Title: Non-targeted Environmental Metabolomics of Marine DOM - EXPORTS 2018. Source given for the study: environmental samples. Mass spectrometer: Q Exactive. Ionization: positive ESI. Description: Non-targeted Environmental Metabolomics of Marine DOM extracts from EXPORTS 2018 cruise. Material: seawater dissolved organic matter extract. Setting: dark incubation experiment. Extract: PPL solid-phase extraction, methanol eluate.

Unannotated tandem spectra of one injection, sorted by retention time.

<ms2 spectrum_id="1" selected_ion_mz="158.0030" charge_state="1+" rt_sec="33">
<mzs>78.9972 97.0077 106.9920 111.9683 125.0026 129.9789 130.0169</mzs>
<intensities>9 43 50 8 100 4 4</intensities>
</ms2>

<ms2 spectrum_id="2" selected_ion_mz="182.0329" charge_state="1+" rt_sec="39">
<mzs>99.9799 117.9905 136.0011 141.0065 159.0171</mzs>
<intensities>9 99 100 12 12</intensities>
</ms2>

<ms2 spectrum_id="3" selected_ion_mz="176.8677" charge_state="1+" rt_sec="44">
<mzs>80.9480 82.9451 121.9850 136.0010 139.9955 154.0115</mzs>
<intensities>100 40 3 12 4 16</intensities>
</ms2>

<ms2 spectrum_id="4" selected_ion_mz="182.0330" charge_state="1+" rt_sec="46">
<mzs>99.9798 117.9904 136.0010 141.0063 159.0171</mzs>
<intensities>9 100 91 11 11</intensities>
</ms2>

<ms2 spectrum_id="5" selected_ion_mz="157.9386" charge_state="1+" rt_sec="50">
<mzs>78.9972 84.9598 97.0077 100.0757 106.9920 125.0026 140.1066</mzs>
<intensities>9 5 40 5 49 100 5</intensities>
</ms2>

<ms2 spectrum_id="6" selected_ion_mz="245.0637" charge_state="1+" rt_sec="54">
<mzs>80.9480 128.0192 180.9823 187.0578 198.9261 198.9929 216.9369 221.9425 239.9527 245.0629</mzs>
<intensities>39 34 10 7 50 9 42 43 11 100</intensities>
</ms2>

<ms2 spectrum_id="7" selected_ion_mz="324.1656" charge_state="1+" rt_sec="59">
<mzs>85.0286 87.0442 98.0600 116.0707 130.0863 146.0813 274.1285 288.1451 292.1393 306.1550</mzs>
<intensities>13 18 14 22 88 17 26 17 54 100</intensities>
</ms2>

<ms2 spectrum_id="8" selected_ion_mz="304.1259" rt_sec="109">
<mzs>139.0719 140.0753 141.0786 304.1259</mzs>
<intensities>47 100 41 39</intensities>
</ms2>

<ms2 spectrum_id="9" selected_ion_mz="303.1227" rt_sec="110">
<mzs>138.0685 139.0719 140.0752 141.0786 303.1235</mzs>
<intensities>29 100 96 20 36</intensities>
</ms2>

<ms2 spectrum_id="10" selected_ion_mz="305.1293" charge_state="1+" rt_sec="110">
<mzs>140.0752 141.0786 305.1290</mzs>
<intensities>100 93 38</intensities>
</ms2>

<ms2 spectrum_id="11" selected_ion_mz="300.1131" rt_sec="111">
<mzs>136.0618 137.0652 138.0685 139.0719 140.0752 226.1445 240.1590 282.0978 300.1125</mzs>
<intensities>10 57 100 52 8 4 8 4 52</intensities>
</ms2>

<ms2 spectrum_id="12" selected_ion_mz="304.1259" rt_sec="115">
<mzs>139.0719 140.0753 141.0786 304.1251</mzs>
<intensities>48 100 39 45</intensities>
</ms2>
